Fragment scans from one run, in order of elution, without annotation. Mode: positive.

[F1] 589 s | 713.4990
184.054 33
325.261 5
349.189 4
369.197 15
370.200 5
429.221 9
430.231 5
653.483 7
710.500 5
710.536 7
710.615 4
711.539 100
711.632 5
713.499 83

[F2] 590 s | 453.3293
187.018 100
188.020 12
205.030 3
453.328 11

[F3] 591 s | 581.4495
107.058 2
119.059 1
145.078 2
147.095 1
159.096 2
185.112 1
267.196 2
293.195 2
323.189 2
325.203 6
540.481 1
578.438 1
579.437 25
581.452 100

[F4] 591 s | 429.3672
137.072 5
139.052 4
149.074 13
163.090 16
165.070 100
166.074 12
175.091 6
177.071 16
191.088 18
201.110 4
205.105 15
219.122 8
233.139 3
429.365 10

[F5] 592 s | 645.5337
262.239 22
264.255 74
265.257 16
280.250 34
500.478 32
501.481 11
502.496 97
503.499 44
518.490 32
519.494 11
520.507 100
521.509 45
581.457 10
643.491 21

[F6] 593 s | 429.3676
149.074 11
159.098 4
163.091 16
165.070 100
166.075 11
175.092 8
177.071 13
187.093 4
187.128 5
191.089 15
205.104 18
219.120 10
233.137 5
429.370 14

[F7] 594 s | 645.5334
262.239 25
264.255 86
265.258 15
280.250 31
325.204 17
500.481 24
501.481 11
502.495 100
503.498 39
518.491 31
520.505 94
521.509 41
581.453 20
643.487 19

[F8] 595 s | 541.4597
105.043 37
133.077 42
145.079 50
147.094 83
157.080 44
159.096 98
161.111 42
173.112 55
197.113 40
211.131 82
225.148 45
227.163 40
267.198 100
285.209 66

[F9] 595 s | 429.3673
137.073 7
149.073 12
163.091 19
165.070 100
166.074 8
175.091 10
177.070 22
191.088 17
201.110 9
205.106 18
219.122 7
233.137 6
367.181 7
429.368 14

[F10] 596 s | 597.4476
145.078 4
243.121 3
267.194 3
325.202 4
326.203 4
339.184 11
341.199 14
343.216 8
397.226 4
535.407 3
579.439 5
594.457 6
595.433 100
597.447 77

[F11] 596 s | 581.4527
107.058 6
157.080 6
159.097 7
173.113 5
197.114 5
211.130 5
225.147 6
267.197 16
284.224 5
323.188 5
325.204 35
326.207 7
579.436 39
581.453 100

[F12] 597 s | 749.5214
184.055 10
313.264 2
325.204 1
493.275 7
494.277 1
497.306 14
498.310 4
499.310 1
581.450 4
582.455 2
746.557 1
746.593 1
747.565 1
749.521 100

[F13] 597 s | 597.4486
173.112 3
325.204 3
339.184 9
340.185 3
341.199 13
343.215 8
535.412 4
553.456 7
554.458 3
579.439 8
580.443 3
594.455 6
595.434 100
597.447 74

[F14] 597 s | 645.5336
262.239 23
264.256 88
265.260 13
280.251 34
339.185 22
500.480 26
501.484 10
502.495 96
503.496 34
518.490 29
519.493 13
520.506 100
521.510 42
643.488 19

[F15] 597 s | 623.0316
331.945 8
351.952 6
393.963 19
413.971 12
415.964 12
455.981 17
457.979 6
475.990 21
477.985 31
540.003 87
541.005 9
558.014 27
621.451 7
623.031 100

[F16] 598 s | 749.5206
184.055 6
185.056 1
309.232 1
313.264 2
325.204 1
493.275 7
494.280 2
497.305 16
498.308 5
581.453 2
582.455 1
746.564 1
747.563 1
749.521 100

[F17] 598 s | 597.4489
309.208 3
325.207 4
339.184 12
341.199 20
342.206 5
343.214 6
553.459 8
554.462 4
555.474 2
579.439 15
580.439 6
594.455 18
595.433 69
597.447 100

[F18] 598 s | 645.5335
262.240 17
264.255 75
265.257 13
280.251 32
500.480 22
502.495 96
503.500 28
518.489 22
519.492 10
520.507 100
521.510 36
522.514 12
642.484 17
643.484 23

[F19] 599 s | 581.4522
107.059 5
119.060 4
133.078 6
147.095 5
157.081 4
159.096 6
267.196 12
293.195 5
323.189 10
325.205 19
326.210 6
327.220 7
579.436 96
581.452 100

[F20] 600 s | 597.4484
308.203 3
310.219 4
323.188 2
339.182 4
341.199 20
342.204 5
343.214 3
345.235 2
553.453 3
579.437 9
580.441 3
594.457 17
595.433 69
597.448 100

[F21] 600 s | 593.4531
95.057 3
280.249 5
307.214 10
308.203 7
309.210 5
310.216 8
323.188 5
339.183 8
341.199 23
553.458 4
577.421 3
579.434 8
591.436 41
593.453 100

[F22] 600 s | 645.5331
262.238 18
264.255 69
265.259 18
280.251 35
500.481 22
502.495 83
503.499 41
518.489 27
520.505 100
521.509 34
535.321 10
582.455 12
642.478 58
643.483 47

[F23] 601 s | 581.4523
119.060 2
147.094 2
159.095 2
267.199 3
268.201 1
309.207 2
323.188 4
324.194 1
325.204 9
326.207 2
327.219 2
540.478 1
579.437 27
581.452 100

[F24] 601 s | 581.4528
159.096 2
171.096 1
173.113 1
211.130 1
267.196 3
284.227 1
323.187 3
325.204 6
326.214 1
327.218 2
540.476 1
578.429 2
579.436 14
581.453 100

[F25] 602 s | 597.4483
308.199 10
309.208 3
310.216 11
323.188 4
339.184 4
341.198 31
342.205 6
343.214 9
345.230 5
579.441 10
580.445 3
594.452 5
595.433 91
597.448 100

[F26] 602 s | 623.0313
262.239 7
331.944 9
369.196 18
393.963 16
413.969 13
415.967 10
455.982 14
475.989 14
477.986 27
540.002 85
541.007 10
558.018 30
621.447 19
623.033 100

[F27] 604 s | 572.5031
95.057 49
121.075 57
131.059 43
133.079 55
145.078 49
147.093 59
159.095 76
161.110 49
257.213 61
274.240 61
280.251 100
315.186 65
554.490 42
569.418 61

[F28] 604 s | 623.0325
331.945 10
351.950 8
369.195 22
393.961 21
413.968 10
415.967 8
455.980 19
475.988 16
477.985 30
540.004 91
558.012 32
620.466 9
621.450 13
623.032 100

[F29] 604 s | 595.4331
339.184 1
341.198 1
593.442 1
595.433 100

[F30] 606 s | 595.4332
149.074 1
159.093 1
308.199 1
309.207 1
310.215 2
339.183 2
341.201 2
592.678 1
593.412 1
593.453 2
595.434 100

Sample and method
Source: Sarcophyton trocheliophorum
Instrument: maXis
Preparation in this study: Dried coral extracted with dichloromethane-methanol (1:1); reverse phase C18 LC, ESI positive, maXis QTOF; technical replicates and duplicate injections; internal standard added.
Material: soft coral crude extract
Extract: dichloromethane-methanol (1:1)
Method: C18 reverse phase, ESI positive, maXis
Latitude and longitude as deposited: 7.08 N, 134.26 E
Setting: Turtle Cove
Dataset: Sarcophyton coral samples from Palau
Keywords: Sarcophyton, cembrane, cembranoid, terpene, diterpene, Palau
